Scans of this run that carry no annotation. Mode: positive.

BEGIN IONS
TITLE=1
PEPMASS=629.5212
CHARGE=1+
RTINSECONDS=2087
364.3479 4
431.3871 23
461.3876 6
475.4836 8
487.4629 8
517.4587 100
543.5241 16
END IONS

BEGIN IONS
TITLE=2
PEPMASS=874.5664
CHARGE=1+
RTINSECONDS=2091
689.7310 100
773.6328 5
787.6734 3
814.6639 3
856.6412 10
END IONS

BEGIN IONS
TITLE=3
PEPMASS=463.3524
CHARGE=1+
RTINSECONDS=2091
109.1014 74
121.1010 61
123.1171 86
128.9535 100
135.1153 53
297.1217 50
311.3431 39
334.2023 49
337.9358 48
444.6794 53
END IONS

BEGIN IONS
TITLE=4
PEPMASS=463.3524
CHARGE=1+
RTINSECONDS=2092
335.2358 6
391.3853 6
401.3364 5
403.3600 27
405.3802 6
407.1739 7
420.0418 7
427.2980 9
445.4575 100
446.2737 48
END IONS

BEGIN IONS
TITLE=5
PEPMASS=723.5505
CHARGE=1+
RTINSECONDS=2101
153.2022 7
184.0730 12
236.7927 6
236.9870 6
336.8229 6
389.4136 7
407.4033 7
517.4031 13
580.3340 6
629.5225 100
END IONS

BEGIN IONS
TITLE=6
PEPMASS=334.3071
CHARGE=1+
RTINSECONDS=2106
97.1112 16
210.1617 11
234.1501 16
250.1812 10
252.2321 10
291.8358 10
298.3472 17
299.2792 9
316.2365 100
317.2184 25
END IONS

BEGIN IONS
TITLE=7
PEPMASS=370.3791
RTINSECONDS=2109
116.9680 15
195.0363 100
268.9499 7
310.9969 5
329.0077 7
352.3581 17
353.0434 3
END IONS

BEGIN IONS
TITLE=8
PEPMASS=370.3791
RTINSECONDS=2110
195.0385 20
294.9820 11
311.2178 8
323.3185 10
329.0326 61
334.3398 14
335.4058 8
352.3697 100
353.2614 37
355.0541 39
END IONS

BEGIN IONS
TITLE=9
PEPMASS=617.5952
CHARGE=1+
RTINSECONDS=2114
320.2695 100
505.5029 14
599.6236 8
600.4835 8
617.6010 13
END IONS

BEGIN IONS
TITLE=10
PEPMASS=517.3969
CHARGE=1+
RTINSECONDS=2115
362.2664 2
363.2747 10
364.2825 2
388.2820 5
431.3372 65
461.3348 6
487.3992 8
517.3981 100
END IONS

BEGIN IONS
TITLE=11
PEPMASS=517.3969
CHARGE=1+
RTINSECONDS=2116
362.2994 7
363.3011 8
364.3096 21
390.3403 5
431.4051 100
461.3885 21
487.4502 36
499.4572 9
END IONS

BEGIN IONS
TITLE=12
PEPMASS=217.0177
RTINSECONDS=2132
111.0950 9
155.0652 46
157.0899 100
157.9942 12
161.1868 7
172.9991 77
175.1648 12
175.9113 21
189.2105 7
199.0811 75
END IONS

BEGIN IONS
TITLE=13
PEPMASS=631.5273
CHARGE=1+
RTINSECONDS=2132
431.3362 3
432.3400 9
433.3427 7
454.9738 3
476.4032 6
477.4057 4
518.4007 16
519.4033 22
545.4686 5
631.5291 100
END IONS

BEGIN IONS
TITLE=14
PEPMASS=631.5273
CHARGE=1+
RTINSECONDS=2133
334.2978 7
432.4262 14
433.4271 15
476.5175 8
489.3737 7
517.4307 9
518.4471 59
519.4087 100
520.4235 7
545.4724 18
END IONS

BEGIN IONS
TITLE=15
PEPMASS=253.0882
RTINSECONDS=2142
108.9262 39
116.9682 29
132.9635 16
138.1278 15
168.9842 100
195.0371 15
196.1696 93
229.9234 29
236.2011 28
239.9200 19
END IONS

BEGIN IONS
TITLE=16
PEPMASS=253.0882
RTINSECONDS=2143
138.0889 10
151.1240 7
169.0794 8
193.0506 32
194.9518 42
196.0537 16
210.9669 51
217.1255 12
235.1364 100
236.1347 14
END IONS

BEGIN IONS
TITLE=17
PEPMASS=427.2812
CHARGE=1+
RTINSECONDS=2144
128.9495 23
185.0176 17
268.2873 17
269.1480 100
287.2863 44
315.2409 20
366.9698 22
408.4742 16
409.4529 90
410.3423 23
END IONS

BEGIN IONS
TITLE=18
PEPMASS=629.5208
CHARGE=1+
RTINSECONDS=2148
431.3369 25
432.3401 33
454.9740 14
475.3992 13
476.4009 14
488.4018 8
517.3976 37
518.4005 86
544.4650 18
629.5223 100
END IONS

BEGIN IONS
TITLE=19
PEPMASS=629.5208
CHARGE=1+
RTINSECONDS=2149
431.4312 10
432.3330 19
475.4089 7
476.4045 8
488.4728 9
517.4185 30
518.4376 100
519.4713 11
544.5388 20
612.6168 6
END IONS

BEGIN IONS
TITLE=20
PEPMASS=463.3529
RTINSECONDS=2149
109.1010 34
128.9542 65
137.1327 40
155.0108 100
231.9241 40
314.7679 42
340.9842 36
344.8701 45
437.7982 37
445.4071 83
END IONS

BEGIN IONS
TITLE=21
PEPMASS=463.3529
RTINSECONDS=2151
154.9115 6
193.0691 8
347.3533 6
381.1373 9
389.3855 8
403.3002 27
405.4851 7
421.1629 7
445.3885 100
446.2529 65
END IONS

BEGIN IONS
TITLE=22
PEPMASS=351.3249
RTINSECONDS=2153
97.1014 9
111.1248 8
122.9968 6
151.0903 9
193.0496 7
291.1989 8
309.3518 8
315.3193 12
333.3463 100
334.3243 9
END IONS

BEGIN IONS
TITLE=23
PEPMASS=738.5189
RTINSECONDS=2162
184.0734 100
185.0770 24
186.0778 11
738.5190 14
END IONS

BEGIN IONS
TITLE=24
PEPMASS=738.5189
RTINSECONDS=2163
184.0138 100
185.0124 29
186.0191 15
498.4806 3
597.6710 6
640.6631 5
678.4478 4
720.5900 9
END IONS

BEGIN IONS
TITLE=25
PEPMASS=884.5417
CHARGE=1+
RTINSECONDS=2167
624.8149 25
699.5859 19
749.5616 22
797.6527 100
799.0452 42
800.2727 20
824.6832 26
840.0823 26
854.2527 23
866.6260 65
END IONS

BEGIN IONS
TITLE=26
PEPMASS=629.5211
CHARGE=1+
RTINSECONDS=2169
363.2740 2
431.3368 17
452.9758 8
453.9741 2
461.3352 2
475.3993 7
487.3985 2
517.3978 34
543.4625 8
629.5225 100
END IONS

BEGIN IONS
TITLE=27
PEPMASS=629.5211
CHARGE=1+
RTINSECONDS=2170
431.3480 26
432.3475 3
461.3216 5
475.4043 7
487.3970 8
517.4313 100
518.5037 12
543.5090 19
611.4990 4
612.5280 3
END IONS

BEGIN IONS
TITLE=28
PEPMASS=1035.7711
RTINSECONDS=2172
609.6013 31
681.4167 35
916.6704 27
950.7780 52
972.5063 35
973.7868 67
992.2480 32
1007.7238 30
1017.8166 100
1018.7087 57
END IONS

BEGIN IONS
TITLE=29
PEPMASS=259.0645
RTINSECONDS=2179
104.8768 4
114.9132 14
153.0000 4
156.9598 14
217.0177 13
250.7432 4
259.0659 100
END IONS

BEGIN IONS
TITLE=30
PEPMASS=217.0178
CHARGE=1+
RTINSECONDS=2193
111.0208 11
129.0551 5
147.0492 6
155.1041 29
157.0484 100
173.1013 86
175.0909 19
176.0848 22
189.0562 9
199.1062 56
END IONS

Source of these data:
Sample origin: Homo sapiens
MS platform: LTQ Orbitrap Velos
Study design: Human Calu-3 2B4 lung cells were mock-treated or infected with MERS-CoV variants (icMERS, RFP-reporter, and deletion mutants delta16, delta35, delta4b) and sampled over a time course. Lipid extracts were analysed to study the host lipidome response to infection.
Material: Calu-3 2B4 cells
Time: 7 hours
Method: lipidomics, positive mode
Treatment: MERS-CoV delta16 mutant infection
Study: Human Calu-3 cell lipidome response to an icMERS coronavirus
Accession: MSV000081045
